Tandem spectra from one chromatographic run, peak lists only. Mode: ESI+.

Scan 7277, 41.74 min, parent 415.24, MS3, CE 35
146.078/4
183.178/32
188.089/13
205.082/13
211.048/100
318.138/10
397.404/3

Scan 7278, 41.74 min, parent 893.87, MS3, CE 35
611.357/9
682.513/18
690.601/19
732.021/10
767.661/8
770.610/10
785.363/15
795.980/8
798.694/7
802.339/13
822.884/8
848.641/14
854.407/100
855.492/21

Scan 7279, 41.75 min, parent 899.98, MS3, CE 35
398.346/15
625.651/22
657.498/17
660.175/13
690.503/20
767.589/14
785.365/100
828.625/13
839.151/15
846.441/18
854.524/44
855.487/36
887.639/35
889.837/20

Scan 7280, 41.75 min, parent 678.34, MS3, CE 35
327.345/7
440.424/5
444.398/6
458.404/5
462.340/48
532.075/10
577.293/5
616.282/7
624.405/9
625.283/5
634.584/9
642.335/34
650.437/7
660.350/100

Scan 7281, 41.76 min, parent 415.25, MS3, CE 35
183.052/28
187.986/5
205.047/14
210.960/100
318.339/17
352.478/3
397.351/3

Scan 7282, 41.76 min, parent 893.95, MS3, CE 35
449.461/8
611.583/8
651.589/11
690.548/12
740.425/10
753.669/8
755.212/12
839.423/22
847.748/12
849.090/27
854.425/100
855.573/34
856.622/11
884.541/13

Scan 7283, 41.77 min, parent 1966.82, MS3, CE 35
1849.027/21
1862.080/46
1867.007/12
1868.080/17
1880.021/11
1892.109/17
1913.595/30
1922.781/12
1926.703/12
1933.124/100
1933.802/9
1939.266/16
1942.807/20
1963.052/14

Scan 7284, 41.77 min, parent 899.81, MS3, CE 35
389.177/25
528.357/18
625.846/15
690.511/15
724.419/18
739.984/29
784.733/21
785.500/100
786.879/41
795.408/15
804.608/36
854.507/34
889.403/15
890.552/19

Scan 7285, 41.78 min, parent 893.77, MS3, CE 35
370.977/8
468.351/6
478.552/8
625.416/8
657.881/10
691.420/7
726.452/5
770.509/19
776.402/6
782.743/6
789.972/13
836.433/7
838.873/22
854.534/100

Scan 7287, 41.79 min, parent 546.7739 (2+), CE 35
188.063/4
204.981/9
342.312/3
415.258/57
528.831/4
537.931/4
660.341/5
678.375/100
679.502/7
748.335/4
775.458/3
876.481/10
888.510/57
889.562/6

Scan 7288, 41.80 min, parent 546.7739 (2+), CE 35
188.114/5
205.031/10
415.310/61
416.273/11
444.821/4
529.498/5
537.905/6
660.450/5
678.385/100
679.372/24
876.419/10
877.613/4
888.485/49
889.480/19

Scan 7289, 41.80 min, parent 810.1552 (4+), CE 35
492.427/17
657.523/5
752.597/57
786.348/3
789.987/23
884.587/13
983.545/19
984.664/4
1128.324/100
1177.630/4
1955.971/12
1979.997/3
1981.891/4
1991.440/4

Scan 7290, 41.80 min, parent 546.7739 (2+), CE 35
188.062/8
204.991/15
415.233/79
416.245/44
444.994/8
529.426/13
538.279/10
678.365/87
679.402/100
680.467/26
877.537/16
888.644/38
889.541/62
890.459/17

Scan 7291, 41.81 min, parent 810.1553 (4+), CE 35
492.403/26
493.115/6
716.092/5
752.692/84
785.762/7
790.058/8
884.491/19
885.565/7
983.629/24
984.665/7
1128.127/100
1128.798/90
1985.782/24
1991.222/6

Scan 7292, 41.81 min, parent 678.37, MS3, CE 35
444.390/6
458.366/8
462.404/39
476.303/7
514.160/7
532.373/5
550.191/7
577.363/5
616.452/10
624.396/6
634.412/7
642.342/41
643.201/5
660.426/100

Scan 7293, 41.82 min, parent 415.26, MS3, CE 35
183.135/37
188.120/11
205.063/11
211.074/100
317.963/10
351.986/2
397.227/3

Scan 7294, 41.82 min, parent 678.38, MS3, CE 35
327.210/5
426.235/5
458.324/8
462.326/33
476.305/6
514.235/6
532.270/13
598.223/5
616.197/9
624.351/5
634.453/5
642.328/40
660.341/100
661.221/6

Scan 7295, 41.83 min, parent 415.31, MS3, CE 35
183.111/34
188.066/8
204.941/15
210.993/100
318.201/15
397.203/10

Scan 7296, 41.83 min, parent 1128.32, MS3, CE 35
997.643/2
1064.196/3
1070.110/30
1070.764/16
1079.227/100
1080.454/2

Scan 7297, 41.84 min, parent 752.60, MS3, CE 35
284.270/3
316.506/3
369.374/2
472.079/4
496.314/5
497.994/3
632.313/4
666.344/3
677.450/2
702.216/4
714.013/71
716.316/5
720.016/100
723.812/3

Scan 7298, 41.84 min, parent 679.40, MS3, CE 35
383.970/6
458.235/7
462.433/21
463.271/22
477.439/7
551.230/8
578.405/7
602.375/7
607.467/6
617.271/13
626.505/10
635.487/10
643.350/49
661.370/100

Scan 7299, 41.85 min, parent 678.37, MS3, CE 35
316.123/5
334.054/4
444.256/4
446.217/8
458.353/10
462.348/42
476.298/4
532.002/5
559.404/7
616.379/7
624.376/5
642.321/36
643.428/5
660.373/100

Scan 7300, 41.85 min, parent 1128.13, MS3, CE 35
1015.055/3
1061.199/3
1070.021/15
1070.728/13
1079.260/100

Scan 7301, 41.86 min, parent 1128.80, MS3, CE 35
894.716/4
989.540/4
1006.519/4
1015.336/5
1055.219/8
1061.542/12
1064.238/10
1065.020/4
1070.374/88
1071.148/9
1071.895/4
1079.114/96
1079.747/100
1110.197/5

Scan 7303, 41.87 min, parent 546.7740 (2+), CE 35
187.997/4
205.066/10
415.267/59
444.719/4
528.973/7
537.962/4
660.349/6
672.480/3
678.365/100
679.434/7
748.319/3
876.482/13
888.484/58
889.594/4

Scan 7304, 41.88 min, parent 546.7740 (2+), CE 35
188.102/6
205.121/10
415.263/65
416.325/11
529.140/7
538.010/7
660.395/4
678.377/100
679.373/31
748.404/5
876.502/11
877.636/7
888.483/51
889.619/21

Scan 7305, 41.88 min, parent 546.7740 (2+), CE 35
188.082/7
205.097/15
415.287/74
416.302/45
529.333/10
538.529/8
678.389/81
679.379/100
680.334/22
876.517/5
877.539/12
888.480/24
889.487/63
890.470/19

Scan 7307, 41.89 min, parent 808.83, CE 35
626.880/3
676.556/2
759.400/4
761.654/2
778.932/5
782.057/2
782.751/4
785.745/34
788.817/5
789.429/100
791.805/2
793.198/2

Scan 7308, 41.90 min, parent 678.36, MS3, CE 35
327.192/5
444.169/8
458.323/7
462.250/27
476.333/7
514.109/7
541.348/5
577.497/5
616.385/5
624.349/6
634.610/5
642.390/38
643.315/4
660.473/100

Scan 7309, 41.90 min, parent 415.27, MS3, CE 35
183.132/37
188.152/10
205.100/13
211.096/100
318.205/11
396.924/3

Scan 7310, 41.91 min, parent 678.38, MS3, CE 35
444.312/7
458.185/8
462.293/36
476.318/5
514.151/7
532.081/8
550.263/6
577.355/6
598.416/6
616.347/10
624.490/12
634.535/11
642.372/28
660.439/100

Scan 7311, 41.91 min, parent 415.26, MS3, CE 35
183.124/46
188.222/9
204.978/19
211.060/100
318.233/12
379.583/4
397.374/4

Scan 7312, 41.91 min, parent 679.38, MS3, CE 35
345.970/4
445.315/10
462.218/8
463.266/33
477.319/5
515.197/5
533.280/9
617.439/4
620.336/5
626.319/4
631.374/4
635.230/7
643.299/37
661.366/100

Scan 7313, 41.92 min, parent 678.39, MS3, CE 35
444.320/12
458.344/10
462.292/37
476.242/6
514.249/8
532.169/8
602.492/5
616.436/13
624.331/9
625.405/6
634.360/8
642.327/46
643.298/5
660.328/100

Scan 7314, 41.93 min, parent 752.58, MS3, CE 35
472.558/5
615.127/8
625.242/4
632.433/2
639.171/4
708.004/4
713.984/15
719.962/100
723.742/4
734.548/10

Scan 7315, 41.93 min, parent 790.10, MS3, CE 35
250.243/16
509.376/21
618.727/23
627.241/100
628.145/35
645.343/25
646.503/22
673.977/33
694.932/25
725.223/30
750.630/22
753.186/20
757.786/40
773.211/18

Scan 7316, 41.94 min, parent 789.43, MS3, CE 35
249.269/22
583.480/20
618.091/29
618.936/25
627.099/100
712.942/20
745.726/28
750.594/38
756.103/45
757.159/34
759.391/38
763.182/31
772.178/22
779.343/29

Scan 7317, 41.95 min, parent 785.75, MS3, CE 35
601.815/20
618.137/92
639.245/15
667.708/29
668.794/20
722.589/21
724.077/16
729.369/16
745.548/18
752.945/55
755.804/14
759.674/100
763.754/15
768.682/32

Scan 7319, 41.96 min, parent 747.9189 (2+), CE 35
515.425/5
624.446/7
644.539/3
654.284/5
663.105/100
730.814/8
737.472/5
758.422/5
834.280/3
871.680/9
970.775/5
1099.829/3
1207.543/5
1320.702/3

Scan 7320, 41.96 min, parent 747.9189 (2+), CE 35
515.459/5
624.494/6
644.503/3
654.350/6
663.208/100
664.762/3
730.758/8
737.426/6
871.559/11
970.689/5
980.566/3
1190.703/3
1304.622/3
1320.521/3

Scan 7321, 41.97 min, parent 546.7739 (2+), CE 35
205.067/15
415.252/69
416.268/50
462.071/9
529.362/12
538.398/15
678.336/68
679.408/100
680.513/20
682.329/18
877.546/10
888.627/31
889.491/64
890.524/24

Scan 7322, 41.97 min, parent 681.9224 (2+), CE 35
428.283/37
572.750/12
580.896/28
623.389/9
625.535/13
637.443/87
638.084/40
798.635/12
806.774/9
926.513/14
935.607/100
936.565/29
1039.498/16
1160.701/8

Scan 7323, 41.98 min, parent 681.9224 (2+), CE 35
339.185/13
428.281/36
572.704/11
580.877/27
581.534/15
623.693/20
625.677/22
629.341/10
637.458/83
638.081/56
926.613/12
935.586/100
936.680/43
1039.763/16

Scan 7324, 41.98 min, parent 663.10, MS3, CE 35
226.167/19
288.376/23
349.247/16
355.331/58
427.919/18
454.451/27
515.551/47
567.267/41
605.437/12
644.660/31
645.582/100
646.449/28
654.261/71
655.088/12

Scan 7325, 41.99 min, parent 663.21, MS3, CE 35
253.196/29
355.229/15
356.189/12
454.169/54
454.794/11
515.498/64
516.737/19
526.920/8
597.484/29
598.088/15
605.993/71
644.577/23
645.607/100
654.347/53

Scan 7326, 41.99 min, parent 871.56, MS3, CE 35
253.128/30
289.177/31
339.213/27
515.373/29
522.259/35
539.502/33
567.180/100
584.519/88
635.599/33
644.634/55
663.306/37
697.278/34
720.268/37
854.497/47

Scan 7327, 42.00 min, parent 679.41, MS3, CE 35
316.392/4
366.539/3
445.370/4
447.202/3
462.397/7
463.296/20
533.249/4
560.523/5
578.396/4
602.517/4
617.469/18
625.222/14
643.325/23
661.431/100

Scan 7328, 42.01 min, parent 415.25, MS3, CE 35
146.095/3
183.106/24
188.110/6
205.098/16
211.077/100
318.368/4
352.098/5
397.231/7

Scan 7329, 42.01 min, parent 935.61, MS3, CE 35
436.977/10
484.586/21
566.253/18
580.780/12
612.698/19
693.519/21
694.526/16
725.593/19
804.543/15
822.605/14
872.170/14
907.773/29
917.469/100
918.500/30

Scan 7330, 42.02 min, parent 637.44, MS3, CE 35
339.200/27
436.205/20
452.281/23
516.257/23
517.083/21
559.286/17
563.437/27
566.058/19
572.240/29
580.842/57
581.606/47
620.565/22
623.528/100
628.585/58

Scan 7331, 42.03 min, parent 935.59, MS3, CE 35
580.561/11
612.449/44
675.673/15
676.369/11
693.497/25
694.586/12
725.443/38
787.628/17
804.625/15
806.655/16
899.694/22
907.571/11
917.694/100
918.589/87

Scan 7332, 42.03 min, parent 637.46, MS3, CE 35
298.552/21
452.351/36
452.996/16
529.560/36
537.499/22
549.792/18
558.018/27
559.590/41
566.095/17
580.936/100
581.834/32
615.121/19
623.232/38
628.998/17

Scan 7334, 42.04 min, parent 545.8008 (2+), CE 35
460.869/100
461.987/2
496.130/2
676.405/4
681.140/15
920.592/12

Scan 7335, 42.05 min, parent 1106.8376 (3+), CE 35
689.429/9
983.531/21
1035.375/24
1041.458/50
1042.144/12
1062.367/14
1068.184/100
1074.161/44
1168.296/9
1909.703/10
1976.100/8
1989.293/16
1991.086/16
1994.403/21

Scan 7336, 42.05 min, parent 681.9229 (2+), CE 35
428.277/35
565.553/9
566.724/9
572.309/17
581.144/38
623.748/24
625.602/17
628.945/9
637.640/100
926.532/14
935.592/84
936.645/27
1039.582/12
1152.693/9

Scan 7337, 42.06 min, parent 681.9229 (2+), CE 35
339.244/12
428.331/60
437.432/11
565.394/14
581.110/47
623.662/31
625.735/25
629.413/12
637.506/90
638.169/67
926.620/14
935.629/100
936.642/42
1039.558/16

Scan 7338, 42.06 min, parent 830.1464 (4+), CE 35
492.411/15
657.448/3
779.231/48
812.307/5
856.077/4
884.558/9
983.529/14
984.516/3
1119.324/5
1159.412/3
1168.315/100
1958.586/3
1968.803/6
1969.836/4

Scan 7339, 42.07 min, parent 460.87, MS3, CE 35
217.135/63
245.017/100
338.777/9
342.411/2
351.346/5
412.466/4
450.575/3

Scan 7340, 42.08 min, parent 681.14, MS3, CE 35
222.137/6
243.047/9
275.318/47
511.579/100
529.989/43
544.413/75
617.150/28
624.604/19
654.477/11
672.358/75

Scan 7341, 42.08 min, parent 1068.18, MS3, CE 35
564.664/7
680.731/8
689.644/22
783.388/9
795.325/6
839.650/7
846.380/7
895.787/7
960.688/6
983.608/28
1029.654/37
1035.415/100
1036.322/10
1051.031/6

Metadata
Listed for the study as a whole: food metagenome, blank sample
Acquired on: LTQ-FT (Thermo Fisher Scientific)
This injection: organism: food metagenome; food: Liquid milk
Data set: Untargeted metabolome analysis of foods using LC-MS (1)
